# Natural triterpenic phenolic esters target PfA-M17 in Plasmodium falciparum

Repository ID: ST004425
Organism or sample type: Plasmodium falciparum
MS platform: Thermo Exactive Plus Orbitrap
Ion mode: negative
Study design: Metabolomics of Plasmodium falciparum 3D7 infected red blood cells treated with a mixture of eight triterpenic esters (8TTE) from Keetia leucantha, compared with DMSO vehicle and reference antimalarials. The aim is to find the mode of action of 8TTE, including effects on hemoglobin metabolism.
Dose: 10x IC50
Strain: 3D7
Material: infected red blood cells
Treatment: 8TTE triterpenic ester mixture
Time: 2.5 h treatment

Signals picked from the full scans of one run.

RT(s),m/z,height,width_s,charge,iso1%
769,177.076,3.1e6,3,-,-
769,261.055,9.2e5,6,1,9
769,334.089,5.2e5,6,1,12
770,197.079,2.4e6,10,-,-
770,243.062,2.3e6,5,1,11
770,217.107,1.9e6,13,-,-
770,335.210,6.6e5,13,-,-
770,341.244,6.5e5,40,-,-
772,244.191,3.8e6,17,1,15
772,359.254,1.4e6,30,1,20
772,259.129,9.9e5,5,1,12
774,177.076,2.8e6,6,-,-
774,147.066,1.0e6,14,1,9
774,378.097,5.2e5,6,1,16
775,141.017,4.3e6,4,-,-
775,349.026,5.5e5,6,1,13
775,232.046,2.3e6,5,1,9
775,313.017,9.0e5,4,1,12
776,376.135,2.9e6,5,1,15
776,166.996,1.6e6,5,1,5
776,245.077,2.7e6,3,1,10
776,218.066,2.5e6,5,1,10
776,115.040,7.4e5,13,-,-
777,256.191,1.1e6,12,1,15
778,174.956,1.1e6,32,-,-
778,145.086,2.6e6,8,1,9
778,244.155,1.9e6,10,-,-
778,117.055,1.9e6,9,1,6
779,157.050,8.7e5,6,1,7
779,143.035,7.0e5,4,-,-
780,633.125,1.1e6,12,1,23
780,246.061,7.0e5,7,1,14
781,306.066,4.5e6,3,-,-
783,917.218,5.2e6,5,2,76
783,306.066,4.7e6,4,2,22
783,218.139,2.4e6,6,-,-
784,305.058,5.4e5,2,2,25
786,275.088,3.0e6,3,1,12
786,174.956,1.1e6,6,-,-
787,230.066,7.3e5,4,1,11
787,233.102,4.4e6,5,-,-
787,258.207,2.4e6,4,-,-
788,141.017,4.1e6,13,-,-
788,554.122,1.7e6,6,1,19
788,133.014,9.9e5,14,1,5
788,228.051,6.8e5,5,-,-
789,218.139,3.1e6,14,-,-
789,259.129,1.1e6,2,-,-
789,289.221,7.1e5,4,-,-
789,141.017,3.8e6,3,-,-
789,290.160,6.5e5,13,-,-
790,159.066,3.4e6,6,1,8
790,143.071,2.4e6,8,1,8
790,202.108,2.0e6,10,-,-
790,197.079,1.3e6,17,1,9
790,276.198,1.0e6,20,1,14
790,262.129,9.9e5,13,1,12
790,263.149,7.4e5,24,-,-
790,238.085,5.8e5,9,1,9
790,261.134,1.8e6,20,-,-
790,145.050,1.3e6,8,1,7
790,112.985,8.4e5,8,-,-
790,187.097,7.7e5,6,1,10
791,159.066,3.4e6,10,1,8
791,288.217,5.3e6,11,1,15
791,258.207,2.8e6,10,-,-
791,265.082,2.0e6,5,1,13
791,158.082,6.8e5,7,1,8
792,129.019,2.2e6,2,-,-
792,408.107,5.9e5,6,1,15
793,360.048,5.3e5,5,1,12
794,174.956,2.0e6,8,-,-
794,260.150,6.3e5,30,-,-
794,191.019,4.9e6,3,-,-
794,473.134,7.1e5,6,1,19
794,158.118,7.0e5,31,-,-
795,129.019,3.7e6,5,1,6
795,364.081,8.1e5,5,1,12
795,382.100,3.2e6,5,1,16
796,376.042,7.2e5,5,1,11
798,316.151,9.7e5,6,1,15
798,205.035,9.4e5,6,1,8
798,219.087,6.4e5,27,-,-
799,141.017,3.8e6,11,-,-
799,173.081,3.2e6,5,-,-
800,172.098,8.3e5,32,-,-
800,135.012,5.8e5,5,-,-
801,161.081,4.7e6,9,1,7
801,290.214,2.4e6,15,-,-
801,173.009,1.3e6,8,1,7
801,289.217,5.5e5,15,1,18
801,245.077,5.4e5,5,1,9
802,174.956,4.5e6,8,-,-
802,190.054,4.1e6,3,-,-
804,173.081,3.1e6,9,-,-
804,217.015,5.9e5,12,-,-
805,115.003,4.1e6,5,1,4
805,143.071,3.2e6,4,-,-
805,231.014,1.2e6,4,1,9
805,443.123,8.8e5,6,-,-
806,336.050,9.2e5,6,1,12
806,242.212,2.5e6,10,-,-
807,386.015,7.7e5,6,1,11
808,280.131,6.6e5,27,1,14
808,143.071,4.2e6,5,1,8
808,141.017,3.3e6,2,-,-
808,218.139,3.0e6,17,-,-
808,242.212,2.7e6,4,-,-
808,244.155,2.4e6,26,1,15
808,304.176,1.5e6,30,-,-
809,141.017,2.8e6,6,-,-
810,156.102,6.2e5,33,-,-
811,274.165,1.4e6,24,-,-
811,429.019,8.3e5,5,1,10
812,248.023,9.1e5,6,1,8
812,131.071,3.1e6,5,-,-
812,230.175,1.5e6,24,1,15
812,435.118,1.1e6,5,1,16
813,443.123,1.0e6,5,1,18
813,228.160,7.9e5,10,1,14
813,232.155,2.8e6,6,1,13
813,376.081,5.3e5,4,-,-
814,131.071,3.3e6,4,1,7
814,399.009,1.6e6,5,1,9
815,368.998,4.3e6,4,1,8
815,156.946,1.2e6,9,-,-
815,246.017,5.7e5,6,-,-
815,210.981,5.6e5,2,-,-
815,604.069,4.5e6,4,1,18
815,202.035,2.9e6,3,1,10
815,524.981,2.1e6,3,1,9
815,461.009,7.4e5,4,1,10
815,377.012,7.1e5,4,1,12
815,678.983,6.3e5,3,-,-
816,274.980,3.8e6,5,1,6
816,308.978,1.2e6,3,-,-
816,751.039,1.1e6,3,1,23
816,184.989,9.3e5,3,-,-
816,377.084,9.6e5,5,1,14
817,741.010,5.3e6,5,1,16
817,690.915,2.1e6,3,1,13
817,210.981,1.3e6,4,-,-
817,544.962,7.2e5,3,-,-
817,418.038,6.5e5,4,-,-
817,780.032,5.8e5,3,1,24
817,350.906,1.7e6,7,-,-
817,290.967,1.4e6,6,1,6
817,916.973,1.1e6,4,1,21
817,712.876,9.4e5,4,-,-
817,374.878,8.2e5,9,-,-
817,450.980,7.0e5,3,-,-
817,546.942,6.5e5,4,-,-
817,168.981,5.4e5,4,-,-
818,536.912,5.4e6,5,1,7
818,466.930,6.5e5,6,-,-
818,866.878,5.2e5,4,-,-
819,174.962,1.4e6,11,-,-
819,282.019,5.7e5,5,-,-
819,350.930,2.5e6,11,-,-
819,175.019,1.8e6,8,-,-
819,302.533,1.6e6,6,-,-
819,174.972,1.5e6,3,-,-
819,174.948,1.0e6,5,-,-
819,526.903,9.1e5,9,-,-
819,897.892,8.3e5,4,-,-
819,186.935,6.1e5,7,-,-
819,809.911,5.8e5,4,-,-
820,966.792,1.5e6,5,1,19
820,174.627,7.0e5,4,-,-
820,782.036,1.3e6,6,1,21
820,855.404,1.1e6,6,-,-
820,827.373,1.0e6,7,1,21
820,791.330,8.5e5,5,2,79
821,614.865,3.8e6,8,1,9
821,168.990,3.4e6,2,1,5
821,127.584,2.3e6,10,-,-
821,200.952,2.1e6,14,-,-
821,986.401,1.2e6,6,1,21
821,739.392,1.0e6,7,-,-
821,943.386,9.5e5,5,1,14
821,534.869,7.2e5,6,-,-
821,651.410,6.8e5,10,-,-
821,484.062,6.6e5,3,-,-
821,767.423,5.8e5,6,-,-
821,264.951,5.4e5,6,-,-
821,189.076,5.3e5,7,-,-
821,358.905,1.8e6,10,-,-
821,810.439,1.5e6,6,1,26
821,303.083,1.2e6,5,-,-
821,915.355,7.6e5,8,-,-
822,344.954,2.7e6,4,1,6
822,898.420,1.5e6,5,1,18
822,703.349,7.7e5,7,-,-
822,479.046,6.3e5,5,-,-
822,898.922,5.9e5,5,-,-
822,810.940,5.6e5,5,-,-
822,168.990,4.0e6,3,1,4
822,742.067,3.5e6,6,1,21
822,201.412,1.5e6,11,-,-
822,174.939,1.1e6,3,-,-
